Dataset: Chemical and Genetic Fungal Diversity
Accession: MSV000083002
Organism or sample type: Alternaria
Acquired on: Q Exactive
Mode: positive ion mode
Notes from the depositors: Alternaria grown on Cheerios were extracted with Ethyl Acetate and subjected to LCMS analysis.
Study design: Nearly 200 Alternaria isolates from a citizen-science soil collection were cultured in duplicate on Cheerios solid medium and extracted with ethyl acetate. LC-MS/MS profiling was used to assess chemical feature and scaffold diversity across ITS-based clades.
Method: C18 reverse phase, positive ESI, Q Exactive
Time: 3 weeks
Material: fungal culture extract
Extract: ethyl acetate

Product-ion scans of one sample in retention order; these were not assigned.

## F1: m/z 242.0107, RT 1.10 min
| m/z | rel. int. |
|---|---|
| 74.931 | 65 |
| 102.091 | 96 |
| 132.958 | 504 |
| 150.968 | 999 |
| 155.974 | 58 |
| 163.086 | 225 |
| 181.098 | 74 |
| 193.138 | 74 |
| 198.007 | 62 |
| 199.006 | 71 |
| 218.995 | 377 |
| 223.110 | 114 |
| 237.005 | 68 |
| 242.011 | 65 |

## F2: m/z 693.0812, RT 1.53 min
| m/z | rel. int. |
|---|---|
| 74.951 | 46 |
| 118.983 | 38 |
| 357.037 | 999 |
| 358.041 | 237 |
| 359.034 | 983 |
| 360.038 | 48 |
| 604.154 | 44 |

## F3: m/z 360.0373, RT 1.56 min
| m/z | rel. int. |
|---|---|
| 116.107 | 80 |
| 123.116 | 27 |
| 257.089 | 73 |
| 272.080 | 22 |
| 278.051 | 24 |
| 360.037 | 999 |

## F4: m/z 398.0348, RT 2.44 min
| m/z | rel. int. |
|---|---|
| 148.935 | 161 |
| 163.075 | 577 |
| 196.989 | 181 |
| 207.010 | 128 |
| 215.000 | 98 |
| 253.015 | 316 |
| 253.038 | 40 |
| 254.976 | 75 |
| 271.026 | 127 |
| 295.008 | 329 |
| 311.003 | 999 |
| 312.006 | 84 |
| 313.018 | 101 |
| 357.010 | 120 |

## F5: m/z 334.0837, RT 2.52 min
| m/z | rel. int. |
|---|---|
| 155.064 | 31 |
| 158.973 | 132 |
| 176.984 | 80 |
| 181.085 | 32 |
| 252.031 | 71 |
| 257.080 | 43 |
| 270.042 | 808 |
| 271.046 | 53 |
| 288.052 | 999 |
| 289.054 | 75 |
| 293.058 | 705 |
| 294.063 | 52 |
| 311.069 | 174 |
| 334.081 | 59 |

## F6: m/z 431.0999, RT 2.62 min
| m/z | rel. int. |
|---|---|
| 183.032 | 25 |
| 201.043 | 34 |
| 209.048 | 30 |
| 227.059 | 11 |
| 235.026 | 88 |
| 253.038 | 999 |
| 254.041 | 65 |
| 271.048 | 676 |
| 272.052 | 45 |
| 276.053 | 51 |
| 294.064 | 16 |
| 431.100 | 421 |

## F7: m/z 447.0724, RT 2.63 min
| m/z | rel. int. |
|---|---|
| 70.958 | 41 |
| 142.979 | 48 |
| 168.994 | 74 |
| 199.005 | 39 |
| 250.999 | 61 |
| 268.001 | 52 |
| 269.010 | 999 |
| 270.013 | 87 |
| 286.012 | 50 |
| 287.020 | 298 |
| 292.026 | 76 |
| 377.067 | 166 |
| 387.051 | 49 |
| 447.072 | 627 |

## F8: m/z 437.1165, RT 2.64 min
| m/z | rel. int. |
|---|---|
| 137.059 | 26 |
| 187.071 | 25 |
| 197.080 | 46 |
| 199.034 | 28 |
| 231.060 | 49 |
| 241.044 | 999 |
| 242.048 | 65 |
| 259.055 | 689 |
| 260.058 | 44 |
| 277.066 | 68 |
| 299.070 | 23 |
| 301.065 | 78 |
| 319.076 | 28 |
| 437.118 | 175 |

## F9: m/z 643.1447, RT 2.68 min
| m/z | rel. int. |
|---|---|
| 134.072 | 160 |
| 207.981 | 141 |
| 225.992 | 107 |
| 263.971 | 105 |
| 268.002 | 256 |
| 269.010 | 999 |
| 270.013 | 108 |
| 286.013 | 259 |
| 287.020 | 329 |
| 377.067 | 102 |
| 386.044 | 75 |
| 387.051 | 187 |
| 446.065 | 437 |
| 447.070 | 562 |

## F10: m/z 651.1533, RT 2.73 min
| m/z | rel. int. |
|---|---|
| 135.080 | 83 |
| 233.028 | 243 |
| 251.039 | 95 |
| 259.006 | 67 |
| 276.023 | 57 |
| 277.018 | 841 |
| 278.020 | 85 |
| 294.033 | 56 |
| 295.028 | 711 |
| 296.030 | 63 |
| 437.070 | 136 |
| 454.085 | 90 |
| 455.080 | 999 |
| 456.083 | 127 |

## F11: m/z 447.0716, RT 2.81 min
| m/z | rel. int. |
|---|---|
| 134.072 | 55 |
| 142.979 | 47 |
| 168.994 | 65 |
| 207.981 | 52 |
| 250.999 | 60 |
| 268.002 | 88 |
| 269.010 | 999 |
| 270.013 | 86 |
| 286.012 | 93 |
| 287.020 | 322 |
| 292.026 | 75 |
| 377.067 | 144 |
| 387.051 | 64 |
| 447.072 | 508 |

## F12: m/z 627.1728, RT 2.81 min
| m/z | rel. int. |
|---|---|
| 201.043 | 21 |
| 209.048 | 17 |
| 235.026 | 72 |
| 253.038 | 999 |
| 254.041 | 52 |
| 269.010 | 15 |
| 271.048 | 707 |
| 272.051 | 41 |
| 272.081 | 15 |
| 276.054 | 77 |
| 294.064 | 24 |
| 431.100 | 783 |
| 432.098 | 90 |
| 449.112 | 10 |

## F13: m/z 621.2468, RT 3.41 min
| m/z | rel. int. |
|---|---|
| 69.950 | 56 |
| 259.057 | 484 |
| 260.061 | 26 |
| 261.107 | 999 |
| 262.109 | 49 |
| 293.133 | 38 |
| 323.143 | 303 |
| 324.147 | 10 |
| 337.159 | 672 |
| 338.159 | 49 |
| 385.179 | 76 |

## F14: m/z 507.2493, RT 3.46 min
| m/z | rel. int. |
|---|---|
| 177.088 | 13 |
| 205.080 | 23 |
| 249.106 | 999 |
| 250.109 | 54 |
| 281.133 | 192 |
| 282.135 | 11 |
| 293.133 | 45 |
| 325.158 | 40 |
| 337.159 | 150 |
| 338.163 | 10 |
| 475.223 | 14 |
| 507.250 | 200 |

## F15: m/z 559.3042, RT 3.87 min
| m/z | rel. int. |
|---|---|
| 151.072 | 143 |
| 163.072 | 386 |
| 165.088 | 275 |
| 177.088 | 743 |
| 195.099 | 397 |
| 207.098 | 999 |
| 208.101 | 40 |
| 209.114 | 43 |
| 227.124 | 95 |
| 239.125 | 258 |
| 253.140 | 44 |
| 269.135 | 255 |
| 283.151 | 260 |
| 301.161 | 106 |

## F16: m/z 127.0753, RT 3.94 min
| m/z | rel. int. |
|---|---|
| 57.034 | 37 |
| 57.070 | 38 |
| 67.054 | 182 |
| 71.049 | 38 |
| 79.054 | 125 |
| 81.070 | 972 |
| 82.065 | 34 |
| 82.073 | 43 |
| 84.081 | 35 |
| 85.065 | 999 |
| 86.068 | 35 |
| 109.065 | 171 |
| 109.101 | 32 |
| 127.073 | 565 |

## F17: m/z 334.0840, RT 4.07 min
| m/z | rel. int. |
|---|---|
| 141.091 | 64 |
| 158.973 | 90 |
| 163.073 | 48 |
| 176.984 | 49 |
| 241.085 | 110 |
| 252.031 | 73 |
| 270.042 | 688 |
| 271.044 | 48 |
| 288.052 | 723 |
| 293.058 | 999 |
| 294.061 | 89 |
| 299.091 | 95 |
| 311.068 | 246 |
| 334.083 | 224 |

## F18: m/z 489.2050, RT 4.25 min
| m/z | rel. int. |
|---|---|
| 146.033 | 280 |
| 165.088 | 186 |
| 175.036 | 67 |
| 195.099 | 124 |
| 203.067 | 194 |
| 204.075 | 862 |
| 249.106 | 84 |
| 268.019 | 113 |
| 269.027 | 185 |
| 336.003 | 68 |
| 392.065 | 360 |
| 448.128 | 227 |
| 449.105 | 999 |
| 489.205 | 284 |

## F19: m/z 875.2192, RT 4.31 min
| m/z | rel. int. |
|---|---|
| 146.033 | 254 |
| 161.057 | 41 |
| 175.036 | 54 |
| 203.067 | 204 |
| 204.075 | 906 |
| 205.079 | 54 |
| 236.065 | 28 |
| 245.102 | 32 |
| 268.019 | 133 |
| 269.027 | 208 |
| 392.065 | 51 |
| 448.130 | 31 |
| 449.105 | 999 |
| 450.108 | 111 |

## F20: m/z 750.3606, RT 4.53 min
| m/z | rel. int. |
|---|---|
| 166.046 | 11 |
| 177.088 | 24 |
| 205.083 | 13 |
| 207.098 | 37 |
| 330.130 | 999 |
| 331.133 | 99 |
| 351.173 | 14 |
| 381.184 | 124 |
| 382.188 | 11 |
| 383.199 | 40 |
| 387.213 | 11 |
| 413.211 | 82 |
| 443.221 | 820 |
| 444.224 | 98 |

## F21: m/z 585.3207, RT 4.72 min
| m/z | rel. int. |
|---|---|
| 165.088 | 952 |
| 177.088 | 627 |
| 195.098 | 999 |
| 196.102 | 33 |
| 207.098 | 599 |
| 241.140 | 38 |
| 253.140 | 56 |
| 269.135 | 32 |
| 271.151 | 61 |
| 283.151 | 278 |
| 289.161 | 36 |
| 301.161 | 69 |
| 545.106 | 34 |
| 585.318 | 27 |

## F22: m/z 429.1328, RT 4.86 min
| m/z | rel. int. |
|---|---|
| 72.081 | 28 |
| 109.101 | 18 |
| 241.005 | 24 |
| 251.179 | 24 |
| 255.008 | 52 |
| 269.189 | 24 |
| 281.164 | 37 |
| 284.164 | 46 |
| 293.164 | 21 |
| 381.112 | 436 |
| 382.115 | 57 |
| 393.112 | 999 |
| 394.115 | 139 |
| 411.122 | 39 |

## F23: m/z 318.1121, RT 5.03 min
| m/z | rel. int. |
|---|---|
| 123.044 | 35 |
| 137.059 | 26 |
| 229.073 | 29 |
| 236.057 | 40 |
| 253.038 | 33 |
| 254.069 | 112 |
| 271.132 | 53 |
| 272.080 | 999 |
| 273.083 | 53 |
| 277.085 | 43 |
| 290.091 | 328 |
| 295.096 | 228 |
| 313.106 | 35 |
| 318.114 | 32 |

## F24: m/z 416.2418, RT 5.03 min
| m/z | rel. int. |
|---|---|
| 58.065 | 848 |
| 134.096 | 359 |
| 152.034 | 456 |
| 166.086 | 330 |
| 170.044 | 379 |
| 173.132 | 414 |
| 188.055 | 999 |
| 201.163 | 330 |
| 210.112 | 649 |
| 229.195 | 334 |
| 370.237 | 675 |
| 380.220 | 356 |
| 398.229 | 500 |
| 416.245 | 525 |

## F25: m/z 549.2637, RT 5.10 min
| m/z | rel. int. |
|---|---|
| 70.009 | 15 |
| 177.088 | 45 |
| 207.098 | 41 |
| 261.106 | 94 |
| 277.180 | 14 |
| 321.128 | 15 |
| 333.173 | 14 |
| 337.159 | 521 |
| 338.161 | 41 |
| 377.065 | 15 |
| 487.226 | 999 |
| 488.230 | 134 |

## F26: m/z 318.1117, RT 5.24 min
| m/z | rel. int. |
|---|---|
| 60.044 | 29 |
| 123.043 | 24 |
| 195.101 | 775 |
| 229.074 | 34 |
| 236.057 | 38 |
| 254.069 | 121 |
| 272.080 | 999 |
| 273.084 | 69 |
| 277.084 | 42 |
| 290.090 | 301 |
| 295.096 | 271 |
| 296.099 | 25 |
| 313.106 | 33 |
| 318.111 | 47 |

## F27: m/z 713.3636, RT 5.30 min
| m/z | rel. int. |
|---|---|
| 177.088 | 140 |
| 207.098 | 159 |
| 261.106 | 96 |
| 273.106 | 26 |
| 293.133 | 46 |
| 305.132 | 31 |
| 337.158 | 549 |
| 338.161 | 46 |
| 369.185 | 224 |
| 381.184 | 30 |
| 413.211 | 149 |
| 651.328 | 999 |
| 652.330 | 179 |
| 683.353 | 103 |

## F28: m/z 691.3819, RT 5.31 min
| m/z | rel. int. |
|---|---|
| 163.072 | 207 |
| 177.088 | 999 |
| 178.092 | 36 |
| 207.098 | 982 |
| 208.102 | 45 |
| 237.110 | 37 |
| 239.124 | 107 |
| 253.140 | 113 |
| 269.135 | 65 |
| 283.150 | 358 |
| 284.153 | 26 |
| 301.161 | 69 |
| 377.213 | 31 |
| 597.321 | 32 |

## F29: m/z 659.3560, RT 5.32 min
| m/z | rel. int. |
|---|---|
| 163.072 | 164 |
| 177.088 | 962 |
| 178.092 | 33 |
| 207.098 | 999 |
| 208.102 | 40 |
| 223.129 | 33 |
| 237.109 | 36 |
| 239.125 | 72 |
| 253.140 | 95 |
| 269.135 | 71 |
| 283.151 | 357 |
| 284.153 | 30 |
| 301.161 | 77 |
| 329.193 | 21 |

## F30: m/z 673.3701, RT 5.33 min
| m/z | rel. int. |
|---|---|
| 177.088 | 999 |
| 178.092 | 38 |
| 207.098 | 877 |
| 208.102 | 47 |
| 225.109 | 11 |
| 253.140 | 47 |
| 269.133 | 15 |
| 283.151 | 324 |
| 284.154 | 26 |
| 301.161 | 68 |
| 329.191 | 21 |
| 377.214 | 21 |

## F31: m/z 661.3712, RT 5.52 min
| m/z | rel. int. |
|---|---|
| 163.072 | 43 |
| 177.088 | 877 |
| 178.092 | 34 |
| 207.098 | 999 |
| 208.102 | 48 |
| 225.109 | 13 |
| 239.124 | 38 |
| 253.140 | 56 |
| 269.135 | 52 |
| 283.151 | 587 |
| 284.153 | 43 |
| 301.161 | 172 |
| 302.162 | 13 |
| 315.177 | 61 |

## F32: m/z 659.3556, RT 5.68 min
| m/z | rel. int. |
|---|---|
| 70.061 | 17 |
| 163.072 | 26 |
| 177.088 | 999 |
| 178.092 | 39 |
| 207.098 | 968 |
| 208.102 | 53 |
| 225.109 | 14 |
| 244.262 | 13 |
| 253.140 | 100 |
| 269.135 | 41 |
| 283.151 | 458 |
| 284.153 | 33 |
| 301.161 | 132 |
| 313.161 | 13 |

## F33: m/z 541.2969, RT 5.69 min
| m/z | rel. int. |
|---|---|
| 123.044 | 145 |
| 163.072 | 91 |
| 165.090 | 30 |
| 177.088 | 999 |
| 178.092 | 36 |
| 207.098 | 207 |
| 253.140 | 117 |
| 283.168 | 91 |
| 327.155 | 38 |
| 357.166 | 102 |
| 359.219 | 19 |
| 401.192 | 37 |
| 403.208 | 21 |
| 433.218 | 107 |

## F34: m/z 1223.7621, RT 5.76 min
| m/z | rel. int. |
|---|---|
| 301.187 | 11 |
| 360.224 | 26 |
| 588.371 | 21 |
| 602.387 | 13 |
| 616.365 | 999 |
| 617.368 | 147 |
| 630.380 | 540 |
| 631.383 | 82 |

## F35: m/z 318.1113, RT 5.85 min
| m/z | rel. int. |
|---|---|
| 60.044 | 152 |
| 179.106 | 39 |
| 195.101 | 36 |
| 236.056 | 46 |
| 254.069 | 112 |
| 272.080 | 999 |
| 273.084 | 73 |
| 277.086 | 50 |
| 277.179 | 69 |
| 278.174 | 54 |
| 290.090 | 313 |
| 295.095 | 272 |
| 313.106 | 38 |
| 318.111 | 43 |

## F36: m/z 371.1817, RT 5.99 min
| m/z | rel. int. |
|---|---|
| 129.054 | 5 |
| 371.182 | 999 |

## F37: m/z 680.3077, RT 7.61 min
| m/z | rel. int. |
|---|---|
| 270.042 | 101 |
| 288.052 | 99 |
| 364.071 | 128 |
| 412.156 | 380 |
| 421.141 | 120 |
| 438.144 | 228 |
| 440.187 | 142 |
| 442.203 | 101 |
| 465.131 | 999 |
| 466.135 | 133 |
| 609.260 | 908 |
| 610.263 | 197 |
| 637.292 | 245 |
| 680.308 | 464 |

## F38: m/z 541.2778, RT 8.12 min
| m/z | rel. int. |
|---|---|
| 71.085 | 14 |
| 80.948 | 17 |
| 89.060 | 39 |
| 123.116 | 14 |
| 133.086 | 19 |
| 205.083 | 152 |
| 246.110 | 18 |
| 283.260 | 17 |
| 340.321 | 31 |
| 359.182 | 999 |
| 360.185 | 112 |
| 410.288 | 17 |
| 483.380 | 13 |
| 541.277 | 23 |

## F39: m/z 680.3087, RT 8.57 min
| m/z | rel. int. |
|---|---|
| 288.052 | 95 |
| 336.075 | 97 |
| 364.070 | 102 |
| 412.156 | 340 |
| 421.141 | 134 |
| 438.143 | 187 |
| 440.188 | 120 |
| 442.203 | 97 |
| 465.131 | 999 |
| 466.133 | 130 |
| 609.260 | 699 |
| 610.263 | 152 |
| 637.291 | 218 |
| 680.306 | 254 |

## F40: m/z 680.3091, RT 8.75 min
| m/z | rel. int. |
|---|---|
| 177.088 | 304 |
| 207.098 | 134 |
| 336.075 | 122 |
| 364.070 | 117 |
| 412.156 | 349 |
| 421.141 | 122 |
| 438.144 | 189 |
| 440.188 | 110 |
| 465.131 | 999 |
| 466.134 | 139 |
| 609.260 | 710 |
| 610.263 | 143 |
| 637.292 | 201 |
| 680.308 | 298 |

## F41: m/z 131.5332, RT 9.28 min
| m/z | rel. int. |
|---|---|
| 86.096 | 208 |
| 87.004 | 63 |
| 88.004 | 781 |
| 89.002 | 170 |
| 97.009 | 461 |
| 98.007 | 139 |
| 100.013 | 85 |
| 106.014 | 30 |
| 110.020 | 30 |
| 111.020 | 999 |
| 112.018 | 180 |
| 113.963 | 31 |
| 115.964 | 197 |
| 117.959 | 26 |

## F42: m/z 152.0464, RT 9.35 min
| m/z | rel. int. |
|---|---|
| 78.999 | 43 |
| 88.004 | 406 |
| 89.002 | 107 |
| 97.009 | 155 |
| 98.007 | 45 |
| 100.014 | 66 |
| 110.060 | 57 |
| 111.020 | 999 |
| 112.018 | 295 |
| 115.964 | 92 |
| 117.959 | 23 |
| 133.974 | 53 |
| 138.980 | 52 |
| 139.988 | 16 |

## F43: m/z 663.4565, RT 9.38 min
| m/z | rel. int. |
|---|---|
| 57.070 | 64 |
| 177.088 | 32 |
| 193.083 | 102 |
| 237.073 | 999 |
| 238.076 | 45 |
| 279.155 | 32 |
| 327.077 | 40 |
| 383.139 | 137 |
| 439.202 | 203 |
| 495.264 | 313 |
| 496.268 | 55 |
| 551.329 | 112 |
| 607.389 | 59 |
| 663.451 | 779 |

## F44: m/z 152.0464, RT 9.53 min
| m/z | rel. int. |
|---|---|
| 78.999 | 45 |
| 88.004 | 386 |
| 89.002 | 104 |
| 97.009 | 199 |
| 98.007 | 55 |
| 100.014 | 71 |
| 110.060 | 77 |
| 111.020 | 999 |
| 112.018 | 272 |
| 115.964 | 91 |
| 117.959 | 23 |
| 120.025 | 30 |
| 133.974 | 55 |
| 138.980 | 49 |

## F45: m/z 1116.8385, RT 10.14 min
| m/z | rel. int. |
|---|---|
| 81.067 | 46 |
| 95.083 | 59 |
| 214.102 | 70 |
| 220.089 | 295 |
| 319.223 | 156 |
| 321.239 | 129 |
| 637.477 | 109 |
| 638.478 | 44 |
| 639.493 | 237 |
| 640.496 | 48 |
| 918.722 | 109 |
| 919.732 | 999 |
| 920.735 | 215 |
| 1116.838 | 655 |

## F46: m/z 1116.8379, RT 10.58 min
| m/z | rel. int. |
|---|---|
| 81.068 | 62 |
| 95.083 | 56 |
| 109.099 | 34 |
| 220.090 | 281 |
| 319.224 | 127 |
| 321.239 | 105 |
| 637.478 | 100 |
| 638.481 | 33 |
| 639.493 | 248 |
| 640.495 | 48 |
| 918.721 | 76 |
| 919.732 | 999 |
| 920.737 | 273 |
| 1116.838 | 789 |

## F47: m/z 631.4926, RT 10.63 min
| m/z | rel. int. |
|---|---|
| 57.070 | 43 |
| 282.160 | 33 |
| 306.125 | 45 |
| 362.187 | 201 |
| 363.190 | 31 |
| 418.249 | 502 |
| 419.253 | 82 |
| 474.312 | 999 |
| 475.316 | 202 |
| 530.375 | 322 |
| 531.377 | 74 |
| 586.437 | 253 |
| 587.441 | 91 |
| 631.488 | 75 |

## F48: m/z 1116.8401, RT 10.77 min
| m/z | rel. int. |
|---|---|
| 81.068 | 68 |
| 95.083 | 61 |
| 220.094 | 344 |
| 319.224 | 176 |
| 321.239 | 124 |
| 621.479 | 36 |
| 637.478 | 127 |
| 638.483 | 44 |
| 639.493 | 278 |
| 640.495 | 48 |
| 918.721 | 76 |
| 919.733 | 999 |
| 920.735 | 260 |
| 1116.838 | 590 |

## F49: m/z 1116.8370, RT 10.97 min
| m/z | rel. int. |
|---|---|
| 81.068 | 56 |
| 95.083 | 69 |
| 214.107 | 38 |
| 220.094 | 301 |
| 319.223 | 188 |
| 321.239 | 118 |
| 637.477 | 133 |
| 638.482 | 40 |
| 639.493 | 272 |
| 640.496 | 42 |
| 918.721 | 59 |
| 919.732 | 999 |
| 920.736 | 251 |
| 1116.838 | 678 |

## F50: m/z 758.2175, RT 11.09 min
| m/z | rel. int. |
|---|---|
| 73.047 | 162 |
| 91.057 | 556 |
| 114.073 | 199 |
| 149.044 | 129 |
| 167.055 | 475 |
| 225.042 | 246 |
| 239.094 | 309 |
| 299.061 | 999 |
| 300.062 | 138 |
| 344.975 | 172 |
| 355.069 | 130 |
| 359.027 | 392 |
| 415.035 | 128 |
| 429.087 | 120 |

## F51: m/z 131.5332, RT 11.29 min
| m/z | rel. int. |
|---|---|
| 86.096 | 26 |
| 87.004 | 131 |
| 88.004 | 407 |
| 89.002 | 84 |
| 91.029 | 22 |
| 97.009 | 269 |
| 98.007 | 77 |
| 100.012 | 28 |
| 110.020 | 115 |
| 111.020 | 999 |
| 112.018 | 219 |
| 113.964 | 46 |
| 115.964 | 101 |
| 120.026 | 27 |

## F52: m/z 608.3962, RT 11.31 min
| m/z | rel. int. |
|---|---|
| 57.070 | 228 |
| 194.117 | 33 |
| 327.077 | 400 |
| 328.080 | 104 |
| 383.139 | 611 |
| 384.143 | 203 |
| 439.202 | 756 |
| 440.205 | 339 |
| 495.264 | 999 |
| 496.268 | 548 |
| 497.270 | 49 |
| 551.327 | 297 |
| 552.330 | 212 |
| 608.393 | 79 |

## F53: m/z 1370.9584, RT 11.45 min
| m/z | rel. int. |
|---|---|
| 327.077 | 33 |
| 383.140 | 162 |
| 439.202 | 452 |
| 440.206 | 78 |
| 495.264 | 999 |
| 496.268 | 187 |
| 551.327 | 529 |
| 552.328 | 119 |
| 607.389 | 407 |
| 608.392 | 87 |
| 663.451 | 681 |
| 664.454 | 179 |
| 708.505 | 84 |
| 709.510 | 35 |

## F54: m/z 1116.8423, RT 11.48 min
| m/z | rel. int. |
|---|---|
| 81.068 | 54 |
| 95.083 | 54 |
| 214.106 | 32 |
| 220.094 | 250 |
| 319.223 | 145 |
| 321.239 | 79 |
| 637.478 | 98 |
| 638.485 | 34 |
| 639.493 | 247 |
| 640.496 | 45 |
| 918.719 | 47 |
| 919.732 | 999 |
| 920.735 | 231 |
| 1116.837 | 704 |

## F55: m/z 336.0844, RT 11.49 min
| m/z | rel. int. |
|---|---|
| 93.070 | 37 |
| 187.985 | 81 |
| 211.001 | 136 |
| 215.980 | 67 |
| 229.959 | 999 |
| 233.991 | 136 |
| 238.996 | 325 |
| 257.006 | 88 |
| 257.080 | 70 |
| 280.022 | 102 |
| 290.053 | 40 |
| 295.058 | 135 |
| 313.069 | 327 |
| 336.084 | 312 |

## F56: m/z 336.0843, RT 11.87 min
| m/z | rel. int. |
|---|---|
| 81.069 | 36 |
| 123.043 | 36 |
| 187.985 | 82 |
| 211.001 | 93 |
| 229.936 | 36 |
| 229.959 | 999 |
| 233.991 | 116 |
| 238.995 | 346 |
| 257.005 | 137 |
| 257.080 | 32 |
| 280.022 | 107 |
| 295.057 | 158 |
| 313.069 | 257 |
| 336.085 | 310 |

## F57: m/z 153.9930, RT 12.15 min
| m/z | rel. int. |
|---|---|
| 79.996 | 46 |
| 89.002 | 493 |
| 90.000 | 124 |
| 98.007 | 191 |
| 99.006 | 48 |
| 101.011 | 210 |
| 112.018 | 999 |
| 113.016 | 302 |
| 113.963 | 31 |
| 114.016 | 39 |
| 117.959 | 110 |
| 119.957 | 25 |
| 135.970 | 71 |
| 140.975 | 56 |

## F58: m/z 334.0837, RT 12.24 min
| m/z | rel. int. |
|---|---|
| 158.973 | 123 |
| 176.984 | 61 |
| 252.030 | 85 |
| 269.010 | 38 |
| 270.042 | 776 |
| 271.044 | 65 |
| 287.056 | 42 |
| 288.052 | 839 |
| 289.055 | 66 |
| 293.057 | 999 |
| 294.060 | 91 |
| 311.068 | 251 |
| 312.071 | 25 |
| 334.084 | 392 |

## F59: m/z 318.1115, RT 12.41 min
| m/z | rel. int. |
|---|---|
| 197.890 | 95 |
| 215.901 | 115 |
| 226.849 | 96 |
| 244.859 | 412 |
| 253.880 | 276 |
| 254.068 | 134 |
| 254.843 | 417 |
| 267.896 | 114 |
| 272.080 | 999 |
| 272.854 | 943 |
| 276.896 | 280 |
| 290.090 | 280 |
| 295.095 | 194 |
| 295.866 | 167 |
